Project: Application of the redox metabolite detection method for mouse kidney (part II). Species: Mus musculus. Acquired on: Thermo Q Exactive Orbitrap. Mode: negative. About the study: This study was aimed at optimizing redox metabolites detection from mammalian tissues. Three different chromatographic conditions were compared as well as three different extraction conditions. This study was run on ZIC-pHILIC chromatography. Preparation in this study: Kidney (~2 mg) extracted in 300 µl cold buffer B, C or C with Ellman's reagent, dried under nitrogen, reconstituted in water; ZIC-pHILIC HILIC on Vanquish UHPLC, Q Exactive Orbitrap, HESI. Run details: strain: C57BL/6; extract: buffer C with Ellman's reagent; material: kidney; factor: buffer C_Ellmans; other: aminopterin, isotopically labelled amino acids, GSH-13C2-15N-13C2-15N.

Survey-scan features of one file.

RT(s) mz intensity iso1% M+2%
369 339.057 3.5e5 16 -
369 389.012 3.4e5 18 -
369 175.018 2.8e5 - -
369 103.999 2.3e5 - -
369 150.040 2.1e5 - -
369 173.540 2.0e5 26 -
369 205.160 1.4e5 - -
369 88.988 1.3e5 - -
369 393.073 1.1e5 - -
369 242.982 1.0e5 - -
369 134.048 1.0e5 - -
369 305.063 8.3e4 - -
370 255.019 1.6e5 - -
371 112.988 8.5e5 6 -
371 99.009 7.8e5 - -
371 145.014 7.0e5 - -
371 102.020 3.8e5 - -
371 100.053 2.6e5 - -
371 137.941 1.3e5 - -
371 272.002 1.1e5 - -
371 273.025 1.1e5 - -
371 281.114 1.0e5 - -
371 228.205 1.0e5 - -
371 347.067 9.9e4 - -
371 395.000 9.0e4 - -
371 149.097 8.9e4 - -
371 157.051 8.9e4 - -
371 322.060 8.8e4 14 -
371 146.028 8.8e4 - -
371 216.088 8.8e4 - -
371 257.967 8.3e4 - -
371 357.059 8.3e4 - -
371 320.162 8.1e4 - -
371 127.004 8.0e4 - -
371 763.566 7.8e4 - -
372 318.047 1.2e5 - -
372 126.020 5.5e5 - -
372 154.058 3.4e5 - -
372 194.991 2.5e5 - -
372 364.053 2.4e5 - -
372 340.071 1.6e5 8 -
372 98.490 1.4e5 - -
372 321.047 1.4e5 - -
372 225.065 1.4e5 - -
372 495.119 1.2e5 - -
374 347.026 1.0e6 14 6
374 188.076 1.6e5 - -
374 459.600 1.2e5 48 -
374 361.089 8.0e4 - -
374 294.102 7.8e4 - -
375 175.025 1.6e5 - -
375 145.034 8.6e4 - -
375 146.547 7.9e4 - -
377 317.019 9.0e5 - -
377 226.996 5.5e5 - -
377 379.100 3.6e5 - -
377 340.104 3.3e5 22 -
377 337.061 2.0e5 - -
377 865.182 1.6e5 - -
377 173.057 1.1e5 - -
377 213.186 7.9e4 - -
378 432.085 6.1e5 41 -
378 83.014 2.7e5 - -
378 338.073 2.1e5 22 -
378 460.900 2.1e5 - -
378 328.028 8.4e4 - -
378 296.476 8.1e4 - -
378 366.105 8.1e4 - -
379 228.993 1.7e5 - -
379 443.069 1.4e5 43 -
379 159.078 1.1e5 - -
379 265.093 8.9e4 - -
381 249.055 1.1e5 - -
381 569.166 9.0e4 - -
381 318.022 7.8e4 31 -
382 172.025 7.4e5 - -
382 71.014 5.1e5 - -
382 137.036 1.4e5 - -
384 143.108 1.1e6 - -
384 359.002 9.0e5 - -
384 146.046 6.3e5 - -
384 189.041 5.9e5 10 -
384 401.058 1.6e5 - -
384 360.997 1.1e5 22 -
385 353.037 3.6e5 18 7
385 156.979 8.1e4 - -
387 161.009 1.0e6 6 -
387 136.040 8.2e5 9 -
387 360.005 1.5e5 4 -
387 529.071 1.3e5 - -
388 96.977 3.2e5 - -
388 421.183 2.8e5 - -
388 338.048 2.4e5 - -
388 518.963 9.4e4 - -
388 459.906 8.0e4 - -
388 198.954 7.9e4 - -
390 246.062 9.0e4 - -
391 375.034 9.3e4 - -
391 75.009 8.7e5 - -
391 99.045 9.8e4 - -
391 376.065 9.7e4 - -
391 107.934 8.4e4 - -
393 580.995 8.5e4 - -
393 388.059 3.7e5 12 -
393 154.051 3.0e5 - -
393 359.039 1.3e5 21 -
393 406.112 1.3e5 - -
393 110.985 1.2e5 - -
393 216.099 9.7e4 - -
393 393.034 8.4e4 - -
393 327.959 7.7e4 - -
394 207.004 5.0e5 - -
394 199.098 1.9e5 - -
394 464.189 9.0e4 32 -
394 129.015 8.7e4 - -
396 155.046 4.0e5 - -
396 242.078 2.0e5 - -
396 191.010 1.3e5 - -
396 399.032 1.2e5 - -
396 396.971 9.7e4 - -
396 96.985 9.5e4 - -
396 836.156 9.0e4 - -
396 258.044 9.0e4 - -
396 586.993 8.8e4 29 -
396 418.073 8.8e4 - -
396 246.996 8.8e4 - -
396 288.996 8.6e4 - -
396 135.045 8.0e4 - -
396 371.052 7.8e4 - -
397 221.067 2.5e5 - -
397 344.036 1.2e5 - -
397 129.014 1.0e5 - -
397 404.168 8.6e4 - -
397 392.036 8.1e4 - -
399 164.065 2.2e5 - -
399 390.037 1.8e5 - -
399 158.046 1.5e5 - -
399 412.110 1.5e5 - -
400 391.033 6.4e5 - -
400 316.152 5.5e5 15 -
400 189.088 3.9e5 - -
400 417.572 2.6e5 9 -
400 297.883 1.1e5 - -
400 278.013 1.1e5 - -
400 267.099 1.0e5 - -
400 337.056 9.7e4 - -
400 231.012 9.3e4 - -
400 244.066 8.8e4 - -
400 363.075 8.2e4 - -
401 632.175 2.3e5 - -
401 405.029 1.8e5 8 -
402 100.986 1.0e6 - -
402 85.030 9.0e5 - -
402 322.003 3.6e5 - -
402 217.108 3.3e5 14 -
402 228.997 1.9e5 - -
402 261.006 8.0e4 - -
403 372.971 2.9e5 - -
403 191.029 1.8e5 - -
403 157.572 1.3e5 - -
403 217.016 1.3e5 - -
403 350.110 1.1e5 - -
403 371.975 9.2e4 - -
403 153.030 8.3e4 - -
404 380.157 9.0e4 8 -
405 130.023 8.5e5 14 -
405 293.997 2.5e5 - -
405 222.098 1.2e5 - -
405 155.108 1.1e5 - -
406 294.994 1.1e6 - -
406 243.062 1.0e6 - -
406 242.028 7.8e5 16 -
406 293.114 6.4e5 20 -
406 343.054 3.6e5 14 -
406 275.997 3.0e5 12 -
406 150.042 1.3e5 - -
406 633.178 9.6e4 - -
406 281.112 9.2e4 - -
408 143.108 1.0e6 - -
408 187.098 3.1e5 - -
408 151.020 1.5e5 - -
408 180.034 1.3e5 - -
408 176.020 1.2e5 - -
408 235.121 8.5e4 - -
408 227.071 8.0e4 - -
409 115.004 7.2e5 - -
409 152.023 3.3e5 - -
409 289.029 2.9e5 - -
409 213.001 2.9e5 - -
409 235.170 1.6e5 - -
409 191.029 1.3e5 - -
409 299.136 1.3e5 - -
409 108.020 1.3e5 - -
409 146.082 1.3e5 - -
409 171.066 9.8e4 - -
409 213.186 9.4e4 - -
409 207.998 8.6e4 - -
410 325.042 3.3e5 - -
410 233.030 9.9e4 - -
411 116.072 6.1e5 - -
411 319.987 2.8e5 - -
411 334.023 2.3e5 11 -
411 102.056 1.3e5 - -
411 249.055 1.2e5 - -
411 129.025 8.8e4 - -
412 149.046 3.3e5 - -
412 303.060 1.4e5 - -
414 348.994 9.4e4 - -
414 214.022 8.0e4 - -
415 305.029 4.6e5 10 -
415 458.903 3.9e5 - -
415 171.103 3.8e5 - -
415 354.063 3.1e5 - -
415 405.985 2.9e5 - -
415 93.035 2.4e5 - -
415 104.035 7.8e4 - -
417 143.046 2.1e5 - -
417 328.981 1.2e5 - -
417 78.959 8.0e4 - -
417 367.005 8.0e4 - -
418 233.078 3.2e5 - -
418 327.012 2.9e5 - -
418 425.105 1.2e5 - -
418 199.000 9.1e4 - -
418 374.086 8.1e4 - -
420 174.978 4.6e5 - -
420 173.057 4.0e5 - -
421 376.046 5.2e5 - -
421 356.033 3.5e5 - -
421 346.027 2.5e5 - -
421 387.081 1.1e5 - -
421 156.943 8.6e4 - -
421 153.003 8.3e4 - -
423 168.078 7.2e5 - -
423 285.998 4.0e5 - -
423 214.970 1.5e5 - -
424 175.072 3.9e5 - -
424 84.009 3.2e5 - -
424 254.034 2.0e5 - -
424 105.936 1.8e5 - -
424 287.993 1.5e5 - -
424 132.067 1.4e5 - -
424 128.072 1.1e5 - -
424 159.066 8.8e4 - -
425 393.084 2.0e5 20 40
426 121.029 7.0e5 - -
426 317.975 3.5e5 14 -
426 242.008 1.2e5 - -
426 258.921 1.1e5 - -
426 255.019 1.1e5 - -
426 140.978 1.1e5 - -
427 172.958 3.5e5 - -
427 122.085 2.2e5 - -
427 302.161 1.7e5 24 -
427 188.939 1.2e5 - -
428 267.073 6.9e5 - -
428 426.938 6.2e5 - -
428 275.013 6.1e5 - -
428 229.987 5.8e5 - -
428 274.000 4.6e5 - -
428 330.047 4.2e5 - -
428 228.013 3.9e5 - -
428 416.947 2.8e5 - -
428 304.067 1.1e5 - -
428 380.987 9.8e4 - -
429 91.022 8.5e5 - -
429 182.964 5.6e5 - -
429 229.959 3.7e5 9 10
429 237.040 1.8e5 13 -
429 224.011 1.8e5 - -
429 185.155 1.1e5 - -
429 215.093 9.7e4 - -
430 145.014 5.5e5 - -
430 242.080 4.2e5 - -
430 177.041 1.1e5 - -
430 152.981 1.1e5 - -
430 198.954 9.3e4 - -
432 100.986 9.4e5 - -
432 114.056 3.4e5 - -
432 122.968 2.3e5 - -
432 185.969 1.9e5 - -
433 261.061 3.6e5 15 -
433 349.151 2.1e5 19 -
433 265.025 1.2e5 - -
435 396.960 8.2e5 - -
435 364.991 5.5e5 - -
435 330.047 4.5e5 16 -
435 267.073 3.8e5 - -
435 306.985 3.2e5 11 -
435 362.993 2.6e5 - -
435 391.033 2.2e5 - -
435 229.987 1.9e5 - -
435 208.993 1.7e5 - -
435 174.072 1.7e5 - -
435 127.999 1.3e5 - -
435 87.131 1.2e5 - -
435 274.000 1.2e5 - -
435 322.998 1.1e5 - -
435 275.013 1.0e5 - -
435 228.013 9.8e4 - -
435 87.129 9.3e4 - -
435 260.089 9.1e4 - -
435 302.055 8.9e4 - -
435 153.992 7.8e4 - -
436 447.018 3.9e5 16 -
436 405.066 1.5e5 - -
436 455.098 4.2e5 21 7
436 806.136 3.0e5 26 -
436 144.111 1.2e5 - -
437 294.036 3.2e5 - -
437 437.087 3.1e5 21 -
437 134.047 1.5e5 - -
437 169.087 7.8e4 - -
439 95.980 4.6e5 - -
439 305.032 1.0e5 - -
439 107.024 7.7e4 - -
440 293.702 8.7e5 3 -
440 883.125 4.8e5 - -
440 219.032 2.5e5 10 -
440 227.045 2.1e5 - -
440 381.031 1.9e5 - -
440 346.056 1.2e5 - -
440 373.530 1.1e5 - -
440 204.030 1.1e5 - -
440 684.130 1.1e5 - -
442 89.024 9.9e5 - -
442 297.047 2.8e5 - -
442 275.002 2.6e5 - -
442 304.981 1.7e5 - -
442 294.368 1.5e5 - -
442 367.998 1.1e5 - -
442 398.058 9.0e4 - -
443 265.073 9.8e4 - -
443 195.571 3.4e5 - -
443 106.023 2.5e5 - -
443 149.046 2.4e5 - -
443 179.056 2.0e5 - -
443 884.128 1.8e5 54 -
443 151.996 1.4e5 - -
443 149.097 8.5e4 - -
445 218.031 2.6e5 - -
445 292.544 1.7e5 - -
445 120.070 1.5e5 - -
445 300.040 1.5e5 - -
445 207.034 1.3e5 - -
445 342.560 9.7e4 - -
445 223.072 8.4e4 - -
446 586.097 2.8e5 25 5
446 367.988 1.8e5 - -
446 366.997 6.7e5 - -
446 131.046 2.5e5 - -
446 323.102 1.7e5 - -
446 432.085 1.1e5 - -
446 197.977 1.0e5 - -
448 302.136 4.3e5 - -
448 162.041 3.0e5 - -
448 277.527 1.8e5 - -
448 576.051 1.6e5 - -
448 115.059 1.2e5 - -
448 233.030 9.9e4 - -
448 229.976 8.0e4 - -
448 242.041 7.9e4 - -
449 151.061 9.4e5 - -
449 341.975 6.7e5 12 9
449 190.094 4.5e5 - -
449 88.040 3.7e5 - -
449 155.000 3.2e5 - -
449 151.996 2.5e5 - -
449 177.033 2.1e5 - -
449 364.052 1.5e5 - -
449 393.073 1.3e5 - -
449 614.036 9.0e4 - -
449 273.028 9.0e4 - -
449 224.083 8.3e4 - -
451 283.068 8.1e5 12 -
451 187.109 4.8e5 11 -
451 157.087 1.6e5 - -
451 351.074 9.8e4 - -
451 166.023 9.4e4 - -
451 321.047 8.8e4 - -
451 74.994 8.5e4 - -
451 250.984 8.0e4 - -
452 78.919 2.4e5 - -
452 382.063 2.4e5 19 -
452 202.049 2.1e5 - -
452 196.029 1.5e5 - -
452 400.155 8.3e4 - -
454 151.996 2.5e5 - -
454 128.997 2.0e5 - -
454 185.082 1.3e5 - -
454 343.831 9.6e4 - -
454 132.030 9.5e4 - -
454 197.996 8.9e4 - -
455 283.953 2.9e5 - -
455 339.835 1.8e5 - -
455 609.020 1.1e5 - -
455 341.833 2.8e5 - -
455 566.041 1.5e5 - -
455 325.998 1.1e5 - -
455 216.099 1.0e5 - -
